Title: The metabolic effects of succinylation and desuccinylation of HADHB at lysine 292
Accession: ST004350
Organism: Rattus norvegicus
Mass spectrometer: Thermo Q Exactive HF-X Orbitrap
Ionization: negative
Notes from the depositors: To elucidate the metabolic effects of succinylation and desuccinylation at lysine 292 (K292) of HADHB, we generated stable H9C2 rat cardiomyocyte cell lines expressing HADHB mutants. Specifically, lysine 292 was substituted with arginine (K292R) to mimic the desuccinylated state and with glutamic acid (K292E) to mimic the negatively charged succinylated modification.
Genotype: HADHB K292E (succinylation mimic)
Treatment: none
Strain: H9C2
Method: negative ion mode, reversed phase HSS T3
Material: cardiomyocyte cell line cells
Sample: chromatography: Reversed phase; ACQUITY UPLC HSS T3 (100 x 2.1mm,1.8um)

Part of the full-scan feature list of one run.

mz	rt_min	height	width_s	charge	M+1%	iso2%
150.0551	2.39	3.8e5	7	-	-	-
217.0642	2.41	9.5e5	8	-	-	-
899.3738	2.41	8.0e5	6	1	66	-
154.9191	2.41	4.2e5	6	-	-	-
261.9611	2.42	6.6e5	47	-	-	-
130.0639	2.42	3.8e5	5	-	-	-
382.5503	2.43	2.3e6	20	-	-	-
289.5111	2.43	5.3e5	13	-	-	-
156.0290	2.43	4.7e5	32	-	-	-
195.1133	2.43	4.5e5	6	-	-	-
146.0239	2.43	4.4e5	8	-	-	-
153.8677	2.43	3.4e5	5	-	-	-
440.1306	2.44	3.6e6	6	1	26	-
462.1144	2.44	9.6e5	5	-	-	-
535.8716	2.44	6.4e5	77	-	-	-
448.0028	2.44	5.3e5	43	-	-	-
129.0731	2.44	4.5e5	17	-	-	-
309.4575	2.44	4.2e5	7	-	-	-
112.0462	2.44	3.8e5	7	-	-	-
200.0389	2.44	3.7e5	6	-	-	-
144.0445	2.44	3.7e5	14	-	-	-
223.0176	2.46	2.2e6	71	-	-	-
298.9304	2.46	4.7e5	20	-	-	-
126.0184	2.46	4.3e5	59	-	-	-
255.8222	2.46	3.4e5	7	-	-	-
227.0415	2.47	3.5e6	7	-	-	-
171.0117	2.47	1.4e6	7	-	-	-
149.0087	2.47	1.1e6	9	-	-	-
190.0530	2.47	1.1e6	12	-	-	-
202.9956	2.47	8.9e5	8	-	-	-
370.5793	2.47	8.5e5	8	-	-	-
156.8940	2.47	5.3e5	34	-	-	-
234.1578	2.47	3.9e5	14	-	-	-
136.0334	2.47	3.4e5	7	-	-	-
576.9063	2.48	7.4e5	32	-	-	-
228.0414	2.48	5.9e5	3	-	-	-
215.9810	2.48	5.8e5	22	-	-	-
187.0004	2.48	4.3e5	16	-	-	-
196.8942	2.48	3.9e5	9	-	-	-
87.0189	2.48	3.6e5	6	-	-	-
118.9682	2.49	1.9e6	105	-	-	-
158.0810	2.49	1.4e6	17	-	-	-
168.0188	2.49	9.8e5	6	-	-	-
150.9879	2.49	5.4e5	5	-	-	-
169.0163	2.49	5.2e5	8	-	-	-
338.9874	2.49	4.0e5	10	-	-	-
215.1982	2.49	4.0e5	15	-	-	-
83.0491	2.51	5.9e5	12	-	-	-
297.9446	2.51	5.7e5	9	-	-	-
595.8898	2.51	4.1e5	25	-	-	-
180.0581	2.51	3.6e5	4	-	-	-
162.8926	2.52	6.2e5	132	-	-	-
236.9709	2.52	4.0e5	9	-	-	-
142.0193	2.53	2.1e6	106	-	-	-
127.0388	2.53	1.9e6	35	-	-	-
784.1447	2.53	1.7e6	9	1	34	-
305.0223	2.53	8.3e5	32	-	-	-
253.0920	2.53	5.3e5	102	-	-	-
252.0876	2.53	5.0e5	6	-	-	-
391.5704	2.54	1.3e6	7	2	29	-
164.8350	2.54	1.1e6	66	-	-	-
129.0397	2.54	8.1e5	8	-	-	-
316.4209	2.54	5.6e5	25	-	-	-
144.0291	2.54	5.5e5	19	-	-	-
417.3215	2.54	4.0e5	8	-	-	-
141.0289	2.54	3.7e5	10	-	-	-
211.0582	2.56	3.3e6	9	-	-	-
169.8330	2.56	5.6e5	57	-	-	-
283.9546	2.56	5.5e5	20	-	-	-
186.8646	2.56	4.8e5	65	-	-	-
187.0138	2.57	1.9e6	10	-	-	-
199.8044	2.57	7.2e5	21	-	-	-
181.9464	2.57	4.5e5	71	-	-	-
171.0936	2.57	4.4e5	6	-	-	-
323.0274	2.57	4.3e5	47	-	-	-
529.9420	2.57	4.2e5	8	-	-	-
305.0678	2.57	3.7e5	8	-	-	-
243.9788	2.57	3.5e5	13	-	-	-
85.0283	2.58	1.1e6	161	-	-	-
189.0108	2.58	6.7e5	6	-	-	-
85.0648	2.58	6.0e5	21	-	-	-
185.0447	2.58	4.3e5	16	-	-	-
167.8357	2.58	4.2e5	59	-	-	-
112.0461	2.58	4.1e5	7	-	-	-
197.0811	2.58	3.6e5	8	-	-	-
203.0557	2.58	3.5e5	11	-	-	-
106.0397	2.59	4.2e6	9	-	-	-
101.0597	2.59	3.7e6	11	-	-	-
109.0395	2.59	3.3e6	9	-	-	-
434.1308	2.59	2.3e6	13	1	22	-
249.0141	2.59	1.3e6	8	-	-	-
260.9758	2.59	1.2e6	49	-	-	-
153.0216	2.59	7.2e5	10	-	-	-
111.0439	2.59	6.9e5	29	-	-	-
198.9747	2.59	5.9e5	45	-	-	-
279.2323	2.59	5.3e5	22	-	-	-
126.0299	2.59	4.9e5	74	-	-	-
138.1337	2.59	4.7e5	60	-	-	-
113.0538	2.59	3.5e5	74	-	-	-
170.9013	2.61	4.4e5	38	-	-	-
107.0353	2.61	3.7e5	11	-	-	-
309.4571	2.61	3.7e5	4	-	-	-
180.0581	2.61	3.6e5	8	-	-	-
390.5616	2.62	1.6e6	10	2	26	-
404.0555	2.62	9.0e5	17	-	-	-
607.2937	2.62	8.4e5	5	-	-	-
179.0135	2.62	6.2e5	24	-	-	-
113.0346	2.62	5.9e5	8	-	-	-
107.0240	2.62	5.9e5	9	-	-	-
782.1329	2.62	4.7e5	14	-	-	-
155.0454	2.62	4.0e5	6	-	-	-
82.0286	2.63	6.4e5	9	-	-	-
296.0820	2.64	4.2e6	5	1	10	-
394.0572	2.64	1.2e6	7	-	-	-
359.0775	2.64	5.5e5	4	-	-	-
136.9166	2.64	4.1e5	28	-	-	-
273.0548	2.64	4.1e5	4	-	-	-
297.9446	2.66	4.9e5	18	-	-	-
124.0505	2.66	4.9e5	23	-	-	-
386.1131	2.66	4.6e5	4	-	-	-
96.9781	2.66	3.4e5	4	-	-	-
577.2788	2.67	1.2e6	6	1	30	-
236.9308	2.67	5.5e5	36	-	-	-
134.8936	2.67	3.9e5	23	-	-	-
150.8855	2.68	4.9e5	14	-	-	-
208.9823	2.69	7.8e5	67	-	-	-
576.9137	2.69	5.5e5	9	-	-	-
338.9882	2.69	4.5e5	12	-	-	-
186.8830	2.69	3.9e5	38	-	-	-
182.0447	2.71	4.3e5	11	-	-	-
640.9049	2.71	3.8e5	15	-	-	-
403.5545	2.72	2.5e6	20	-	-	-
219.1074	2.72	1.3e6	6	-	-	-
138.0553	2.73	1.5e6	7	-	-	-
188.0921	2.73	9.3e5	7	-	-	-
618.9217	2.73	4.9e5	44	-	-	-
208.9299	2.74	1.2e6	104	-	-	-
218.1030	2.74	1.1e6	13	-	-	-
210.9090	2.74	6.8e5	70	-	-	-
385.1536	2.74	6.3e5	6	-	-	-
158.1258	2.74	4.9e5	106	-	-	-
289.0710	2.74	4.5e5	5	-	-	-
257.8189	2.74	3.7e5	50	-	-	-
126.9037	2.74	3.5e5	22	-	-	-
771.3173	2.76	1.2e6	7	1	42	-
172.0970	2.76	1.1e6	6	-	-	-
255.8218	2.76	4.9e5	51	-	-	-
280.9806	2.76	4.8e5	7	-	-	-
196.8941	2.76	3.7e5	20	-	-	-
124.0394	2.80	1.1e6	126	-	-	-
110.0235	2.80	6.7e5	44	-	-	-
89.0297	2.80	3.8e5	10	-	-	-
196.0102	2.81	2.0e6	7	-	-	-
273.1274	2.81	8.2e5	6	-	-	-
252.1007	2.81	4.3e5	6	-	-	-
106.0397	2.82	3.7e6	9	-	-	-
107.0241	2.82	5.0e5	7	-	-	-
576.9137	2.82	4.8e5	5	-	-	-
137.0233	2.84	3.2e6	14	-	-	-
157.0500	2.84	2.1e6	9	-	-	-
422.1588	2.84	4.1e5	11	-	-	-
160.8413	2.86	3.2e6	97	-	-	-
162.8382	2.86	3.0e6	102	-	-	-
440.0612	2.86	8.7e5	6	-	-	-
174.9458	2.86	6.9e5	105	-	-	-
243.1708	2.86	4.6e5	5	-	-	-
158.9379	2.86	4.0e5	71	-	-	-
148.9790	2.86	3.6e5	44	-	-	-
404.1486	2.87	2.0e6	14	1	27	-
188.0379	2.87	6.5e5	8	-	-	-
301.9434	2.87	3.9e5	12	-	-	-
313.4575	2.88	3.5e5	18	-	-	-
201.0763	2.90	6.2e5	55	-	-	-
352.1315	2.91	9.1e5	5	-	-	-
784.1445	2.92	5.1e5	8	-	-	-
119.0526	2.92	3.4e5	44	-	-	-
576.9062	2.93	6.9e5	13	-	-	-
257.2389	2.93	4.3e5	70	-	-	-
178.0505	2.95	4.7e6	7	-	-	-
179.0550	2.95	4.3e6	317	-	-	-
229.2140	2.95	1.3e6	178	-	-	-
181.0496	2.95	4.0e5	32	-	-	-
595.8898	2.95	3.6e5	8	-	-	-
155.0453	2.95	3.4e5	6	-	-	-
159.0650	2.96	2.3e6	27	1	12	-
258.1345	2.96	4.1e5	10	-	-	-
106.0397	2.97	3.3e6	6	-	-	-
260.0958	2.97	9.1e5	5	-	-	-
838.9687	2.97	5.6e5	5	2	95	-
108.0195	2.97	3.7e5	17	-	-	-
113.0234	2.98	2.7e6	288	-	-	-
141.0549	2.98	9.5e5	46	-	-	-
109.0285	2.98	7.6e5	10	-	-	-
94.0286	2.98	4.9e5	33	-	-	-
223.0290	2.98	4.0e5	23	-	-	-
177.0912	2.98	3.4e5	15	-	-	-
119.0240	3.00	4.0e5	47	-	-	-
215.9813	3.00	3.7e5	15	-	-	-
144.1100	3.01	4.2e5	48	-	-	-
152.0013	3.02	6.3e5	67	-	-	-
